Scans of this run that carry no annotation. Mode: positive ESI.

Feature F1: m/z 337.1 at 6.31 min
strong (>30%): 337.1
medium (5-30%): 152.0 184.1 199.1 221.1 222.6 226.9 227.1 240.2 240.9 253.1 261.9 265.0 277.2 278.0 299.1 307.1 312.0 317.0 317.5 325.2 335.1 335.2 335.3 337.2
weak (<5%): 291.0

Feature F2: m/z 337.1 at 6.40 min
strong (>30%): 337.1
medium (5-30%): 106.1 123.0 136.0 141.2 151.1 159.0 177.0 179.0 191.0 235.9 236.1 256.9 264.3 278.2 278.9 313.0 314.9 331.2 332.2 333.9 335.2 335.3

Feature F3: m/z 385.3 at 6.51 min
strong (>30%): 385.3
medium (5-30%): 191.1 209.9 212.7 272.9 274.0 316.9 336.9 341.0 344.2 349.2 356.1 364.1 368.3 379.7 383.1 385.2 385.2 385.4

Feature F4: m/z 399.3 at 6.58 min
strong (>30%): 399.3
medium (5-30%): 116.0 134.0 160.0 163.0 184.1 191.1 199.0 204.0 206.0 227.9 262.9 267.2 281.1 293.1 302.6 331.2 332.2 336.0 339.2 351.1 361.0 368.0 372.1 377.0 378.0 379.3 399.2

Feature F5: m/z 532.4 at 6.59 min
strong (>30%): 512.1 513.1 532.4
medium (5-30%): 108.0 118.0 129.0 172.9 189.1 207.1 240.9 273.0 340.6 348.0 376.8 382.1 387.1 396.9 409.2 427.0 440.3 455.1 458.1 464.9 475.0 489.1 524.3 530.2 532.2

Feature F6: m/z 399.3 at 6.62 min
strong (>30%): 399.3
medium (5-30%): 85.1 157.0 158.0 178.1 205.1 224.1 229.9 253.4 333.6 339.2 346.2 351.6 356.5 376.3 377.0 378.0 387.0 395.9
weak (<5%): 118.1 247.1 259.1 281.0 283.3 315.4 346.0 382.0 397.2

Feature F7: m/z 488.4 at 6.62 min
strong (>30%): 488.4
medium (5-30%): 91.0 134.7 142.2 173.0 183.0 209.1 223.0 225.0 264.3 265.9 274.0 284.8 293.0 313.3 314.1 314.3 337.1 338.2 356.3 361.2 443.5 444.3 445.2 458.8 465.0 488.1 488.3

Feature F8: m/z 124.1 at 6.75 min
strong (>30%): 124.1
medium (5-30%): 121.0
weak (<5%): 124.0

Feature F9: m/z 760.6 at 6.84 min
strong (>30%): 184.1
medium (5-30%): 484.1 558.6 760.6
weak (<5%): 125.0 132.2 165.1 168.1 185.1 196.0 265.0 292.1 365.9 367.3 389.0 440.3 445.8 450.3 506.5 528.3 537.5 592.6 608.8 619.3 637.3 653.3 661.1 757.6

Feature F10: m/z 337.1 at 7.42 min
strong (>30%): 337.1
medium (5-30%): 158.6 163.0 179.0 186.2 216.9 235.1 329.3 335.0 337.0 337.3

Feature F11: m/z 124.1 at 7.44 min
strong (>30%): 124.1
medium (5-30%): 85.0 117.0 124.0

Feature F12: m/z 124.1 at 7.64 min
strong (>30%): 124.1
medium (5-30%): 123.1

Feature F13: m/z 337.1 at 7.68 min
strong (>30%): 337.1
medium (5-30%): 153.0 169.0 184.2 198.2 295.8 296.3 299.2 326.3 335.3 337.3

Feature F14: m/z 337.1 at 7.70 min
strong (>30%): 337.1
medium (5-30%): 83.0 97.1 111.1 123.1 128.9 152.1 184.1 184.9 186.9 187.0 190.9 200.9 201.0 221.1 298.4 329.3 337.0 337.0
weak (<5%): 277.2 337.2

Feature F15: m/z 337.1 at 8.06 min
strong (>30%): 337.1
medium (5-30%): 80.9 146.1 182.9 236.2 291.9 316.9 317.2 320.2 336.9 337.2 337.3
weak (<5%): 148.1 292.1 335.2

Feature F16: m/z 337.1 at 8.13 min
strong (>30%): 337.1
medium (5-30%): 220.1 275.2 335.2 337.1

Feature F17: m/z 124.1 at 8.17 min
strong (>30%): 124.1
medium (5-30%): 84.1
weak (<5%): 116.0 124.1

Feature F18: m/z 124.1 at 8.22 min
strong (>30%): 124.1
medium (5-30%): 107.1
weak (<5%): 83.1 124.1

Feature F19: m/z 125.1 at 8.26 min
strong (>30%): 84.1 125.1
medium (5-30%): 125.1 125.3

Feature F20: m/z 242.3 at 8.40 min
strong (>30%): 242.3
medium (5-30%): 85.1 159.0 175.1 183.1 186.1 205.2 212.8

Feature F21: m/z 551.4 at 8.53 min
strong (>30%): 164.9 167.1 235.1 281.3 282.3 296.3 298.4 351.0 385.7 418.8 421.8 480.7 551.1 551.5 551.6 551.7
medium (5-30%): 137.1 216.9 217.1 279.3 295.3 309.0 340.8 342.8 377.4 473.3 488.7 548.4

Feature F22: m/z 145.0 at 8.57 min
strong (>30%): 122.0
medium (5-30%): 122.1 132.0 145.0
weak (<5%): 123.0 136.0

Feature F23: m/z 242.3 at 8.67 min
strong (>30%): 242.3
medium (5-30%): 85.1 108.0 131.1 178.0 184.9 242.1 242.3
weak (<5%): 99.1 200.1

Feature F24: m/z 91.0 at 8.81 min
strong (>30%): 85.0 88.0

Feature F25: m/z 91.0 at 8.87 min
strong (>30%): 88.0 88.5

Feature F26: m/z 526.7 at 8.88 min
strong (>30%): 190.9 208.9
medium (5-30%): 80.9 91.0 93.1 184.9 191.9 226.9 252.9 255.9 271.3 276.8 284.8 320.9 336.0 352.8 357.2 359.0 523.5 523.6
weak (<5%): 208.9 209.9 247.0 247.9 284.3 324.8 346.8 383.0

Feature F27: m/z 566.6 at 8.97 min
strong (>30%): 282.3 310.3 566.6
medium (5-30%): 226.9 281.3 283.3 299.3 300.3 309.3 311.3 327.3 328.3 352.8
weak (<5%): 159.0 255.0 284.3 284.8 310.3 312.3 352.8 353.8 397.0 400.8 411.9 430.9 491.1 563.3 566.4

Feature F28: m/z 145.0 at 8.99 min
strong (>30%): 122.0
medium (5-30%): 124.0 132.0 145.0
weak (<5%): 104.0 118.0 121.9 145.1

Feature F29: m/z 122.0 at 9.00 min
strong (>30%): 122.0
medium (5-30%): 117.0 121.6 122.1 122.1

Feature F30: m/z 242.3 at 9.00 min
strong (>30%): 242.3
medium (5-30%): 99.1 184.9 225.1 238.9 242.4
weak (<5%): 189.2 242.2

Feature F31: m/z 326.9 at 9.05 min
strong (>30%): 91.0 159.0
medium (5-30%): 92.0 93.0 109.0 124.1 160.0 162.9 186.2 190.9 193.1 199.1 210.9 217.9 221.9 228.9 233.9 243.1 243.9 246.9 251.9 256.9 261.9 263.9 281.9 300.8 325.2 325.3

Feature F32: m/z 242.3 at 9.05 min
strong (>30%): 242.3
medium (5-30%): 91.0 108.0 154.1 184.9 227.1 242.1
weak (<5%): 83.1 212.1 231.9 242.2

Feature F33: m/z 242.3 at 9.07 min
strong (>30%): 242.3
medium (5-30%): 85.1 173.0 199.1 200.1 242.2

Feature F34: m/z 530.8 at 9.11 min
strong (>30%): 227.0
medium (5-30%): 91.0 159.0 179.0 190.9 192.9 196.9 208.9 222.1 230.9 243.9 273.1 302.8 320.9 323.0 340.0 352.8 396.5 415.2 420.8 446.7 528.2 531.2
weak (<5%): 396.8 444.3 446.8 487.0 511.2

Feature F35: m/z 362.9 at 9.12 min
strong (>30%): 91.0 159.0 227.0
medium (5-30%): 82.9 131.4 149.0 151.1 162.9 184.9 226.9 242.8 294.9 345.2 361.2 361.2 363.2
weak (<5%): 160.0 345.2 346.2

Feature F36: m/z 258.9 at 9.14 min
strong (>30%): 91.0
medium (5-30%): 121.0 209.9 211.1 217.1 247.2 257.1 258.9 259.1 259.3

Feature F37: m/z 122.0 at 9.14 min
strong (>30%): 122.0
medium (5-30%): 95.9 98.9 122.1 122.1

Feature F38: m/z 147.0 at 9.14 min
strong (>30%): 124.0
medium (5-30%): 134.0 147.0
weak (<5%): 120.0 122.0 123.0 125.0 133.0 146.9

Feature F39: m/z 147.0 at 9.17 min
strong (>30%): 124.0
medium (5-30%): 122.0 134.0 147.0
weak (<5%): 123.0

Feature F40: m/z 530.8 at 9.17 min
strong (>30%): 190.9 227.0
medium (5-30%): 80.9 91.0 108.0 140.1 159.0 161.0 184.9 185.9 191.9 192.9 198.0 223.0 226.9 228.0 260.9 271.1 324.8 331.0 346.8 392.9 418.0 446.7 472.1 507.8 528.2 530.9

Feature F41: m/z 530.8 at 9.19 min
strong (>30%): 227.0
medium (5-30%): 80.9 91.0 140.1 147.0 159.0 184.9 190.9 208.9 283.9 295.0 295.9 298.2 301.8 317.0 346.8 350.0 353.8 362.9 395.1 409.4 510.2 528.2 531.2
weak (<5%): 128.2 255.3 266.1 352.9

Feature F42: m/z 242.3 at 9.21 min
strong (>30%): 242.3
medium (5-30%): 184.9 211.6
weak (<5%): 85.1 106.9 202.9 203.1 231.9 242.1 242.2 242.2

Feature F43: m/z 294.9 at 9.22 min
strong (>30%): 91.0 159.0
medium (5-30%): 160.0 160.8 163.1 226.9 227.0 233.9 247.1 254.3 295.1
weak (<5%): 228.0

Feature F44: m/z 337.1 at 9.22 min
strong (>30%): 337.1
medium (5-30%): 143.2 151.1 190.9 276.1 321.3
weak (<5%): 203.0 221.1 223.1 228.1 271.0 286.0 335.1 335.2 337.1 337.2

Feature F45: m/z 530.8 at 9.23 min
strong (>30%): 159.0 227.0
medium (5-30%): 91.0 184.9 190.9 191.9 192.9 200.9 202.0 217.1 275.0 309.0 314.9 342.0 362.9 363.0 384.0 438.0 446.6 447.7 482.7 512.1 528.2 530.8 530.9
weak (<5%): 205.0 465.2 510.1

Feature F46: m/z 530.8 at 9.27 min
strong (>30%): 227.0
medium (5-30%): 90.9 91.0 135.0 159.0 182.9 184.9 190.9 300.9 346.8 347.0 369.8 447.0 483.3 528.9 531.0
weak (<5%): 191.9 229.0 233.1 237.0 300.3 324.1 330.1 348.1 362.9 444.4 510.1 529.1

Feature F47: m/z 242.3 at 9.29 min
strong (>30%): 242.3
medium (5-30%): 99.1 104.0 113.1 214.0 237.9 242.1

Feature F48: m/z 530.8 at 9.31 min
strong (>30%): 159.0 227.0
medium (5-30%): 91.0 190.9 228.0 294.9 394.9 406.7
weak (<5%): 80.9 121.0 135.0 140.1 192.9 196.0 223.0 223.9 229.3 237.0 274.1 296.9 324.0 362.1 362.9 395.0 399.0 453.1 514.2 528.2

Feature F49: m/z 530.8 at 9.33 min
strong (>30%): 91.0 159.0 227.0
medium (5-30%): 80.9 104.0 165.1 184.9 185.9 190.9 211.0 230.1 294.9 297.1 328.8 348.0 367.2 465.2
weak (<5%): 150.9 271.0 277.0 278.1 283.9 295.9 323.0 357.2 396.4 440.1 531.1

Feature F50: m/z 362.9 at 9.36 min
strong (>30%): 91.0 159.0 227.0
medium (5-30%): 361.2
weak (<5%): 91.0 162.9 185.1 223.1 224.9 226.8 228.0 252.9 293.0 293.9 295.0 297.9 361.0 363.2 363.3

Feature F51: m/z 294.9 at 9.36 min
strong (>30%): 91.0 159.0 227.0
medium (5-30%): 82.9 178.0 182.9 184.9 228.0 229.6 235.1 246.9 250.9 295.2 295.2 295.3

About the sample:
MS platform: impact
Method: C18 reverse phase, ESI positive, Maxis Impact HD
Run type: blank
Project: Malawi Legume Study
